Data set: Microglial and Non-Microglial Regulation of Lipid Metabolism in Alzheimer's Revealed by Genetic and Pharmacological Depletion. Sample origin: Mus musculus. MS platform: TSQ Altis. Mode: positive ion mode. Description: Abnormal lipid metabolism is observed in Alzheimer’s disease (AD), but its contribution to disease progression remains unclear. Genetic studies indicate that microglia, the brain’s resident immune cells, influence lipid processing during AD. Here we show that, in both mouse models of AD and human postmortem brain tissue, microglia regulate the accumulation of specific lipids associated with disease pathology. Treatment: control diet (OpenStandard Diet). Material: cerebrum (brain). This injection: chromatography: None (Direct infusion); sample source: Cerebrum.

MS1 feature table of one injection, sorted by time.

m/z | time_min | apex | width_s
989.8 | 6.39 | 2.6e5 | 25
890.2 | 6.39 | 2.4e5 | 10
869.9 | 6.39 | 2.2e5 | 8
983.9 | 6.39 | 2.2e5 | 13
916.0 | 6.40 | 3.7e5 | 6
962.4 | 6.40 | 3.0e5 | 10
911.0 | 6.40 | 2.6e5 | 14
612.9 | 6.40 | 2.5e5 | 10
980.8 | 6.40 | 2.3e5 | 43
606.0 | 6.40 | 2.1e5 | 11
924.3 | 6.40 | 2.0e5 | 7
898.1 | 6.41 | 3.4e5 | 13
863.8 | 6.41 | 2.9e5 | 5
963.0 | 6.41 | 2.8e5 | 17
931.2 | 6.41 | 2.4e5 | 34
683.5 | 6.43 | 8.8e5 | 6
899.6 | 6.43 | 6.3e5 | 17
876.2 | 6.43 | 2.8e5 | 10
856.0 | 6.43 | 2.6e5 | 10
940.4 | 6.43 | 2.4e5 | 18
966.1 | 6.43 | 2.1e5 | 14
844.6 | 6.44 | 4.3e5 | 46
896.3 | 6.44 | 4.3e5 | 3
828.7 | 6.44 | 4.2e5 | 59
689.5 | 6.44 | 3.5e5 | 22
912.5 | 6.44 | 3.0e5 | 18
897.0 | 6.44 | 2.9e5 | 8
726.8 | 6.44 | 2.8e5 | 18
992.8 | 6.44 | 2.5e5 | 16
951.9 | 6.44 | 2.5e5 | 35
918.0 | 6.44 | 2.3e5 | 22
947.2 | 6.44 | 2.2e5 | 10
891.2 | 6.44 | 1.9e5 | 10
885.6 | 6.45 | 5.0e5 | 8
824.1 | 6.45 | 2.8e5 | 6
939.1 | 6.45 | 2.8e5 | 21
907.3 | 6.45 | 2.6e5 | 3
904.2 | 6.45 | 2.2e5 | 17
935.2 | 6.45 | 2.0e5 | 14
930.8 | 6.45 | 1.7e5 | 7
746.4 | 6.47 | 5.9e5 | 39
845.6 | 6.47 | 3.9e5 | 33
662.5 | 6.47 | 3.6e5 | 23
941.8 | 6.47 | 2.9e5 | 46
935.5 | 6.47 | 2.6e5 | 33
863.5 | 6.48 | 3.4e5 | 15
731.3 | 6.48 | 3.0e5 | 10
947.6 | 6.48 | 2.7e5 | 31
627.8 | 6.48 | 2.4e5 | 18
641.1 | 6.48 | 2.4e5 | 6
982.9 | 6.48 | 2.1e5 | 16
969.7 | 6.48 | 2.0e5 | 3
608.3 | 6.48 | 1.9e5 | 56
864.1 | 6.48 | 1.6e5 | 5
864.9 | 6.49 | 3.0e5 | 9
933.1 | 6.49 | 2.9e5 | 35
985.6 | 6.49 | 2.7e5 | 25
959.1 | 6.49 | 2.4e5 | 9
885.2 | 6.49 | 1.9e5 | 10
911.6 | 6.51 | 3.2e5 | 27
649.7 | 6.51 | 2.6e5 | 11
998.1 | 6.51 | 2.4e5 | 11
978.8 | 6.51 | 2.1e5 | 9
830.6 | 6.52 | 1.0e6 | 3
970.9 | 6.52 | 2.5e5 | 14
972.8 | 6.52 | 2.3e5 | 7
961.4 | 6.52 | 2.1e5 | 14
647.9 | 6.52 | 1.9e5 | 6
923.3 | 6.53 | 3.7e5 | 7
970.1 | 6.53 | 2.3e5 | 24
918.9 | 6.53 | 2.3e5 | 15
604.2 | 6.53 | 2.3e5 | 6
987.4 | 6.53 | 2.2e5 | 15
920.2 | 6.53 | 2.2e5 | 8
916.3 | 6.55 | 2.7e5 | 14
859.1 | 6.55 | 2.2e5 | 11
716.9 | 6.55 | 2.0e5 | 3
748.1 | 6.56 | 4.5e5 | 13
621.2 | 6.56 | 2.9e5 | 24
921.2 | 6.56 | 2.4e5 | 32
746.8 | 6.57 | 5.8e5 | 7
675.1 | 6.57 | 4.3e5 | 4
874.8 | 6.57 | 2.9e5 | 30
867.2 | 6.57 | 2.6e5 | 15
893.2 | 6.57 | 2.3e5 | 15
968.4 | 6.57 | 2.3e5 | 18
901.3 | 6.57 | 2.2e5 | 7
936.0 | 6.57 | 1.8e5 | 17
707.1 | 6.59 | 3.4e5 | 22
743.9 | 6.59 | 2.8e5 | 5
908.3 | 6.59 | 2.5e5 | 4
879.0 | 6.59 | 2.2e5 | 9
925.7 | 6.59 | 2.2e5 | 6
983.6 | 6.59 | 2.1e5 | 10
744.7 | 6.60 | 5.0e5 | 15
881.5 | 6.60 | 2.6e5 | 18
964.8 | 6.60 | 2.6e5 | 21
931.7 | 6.60 | 2.4e5 | 14
975.3 | 6.60 | 2.3e5 | 18
851.9 | 6.60 | 2.0e5 | 6
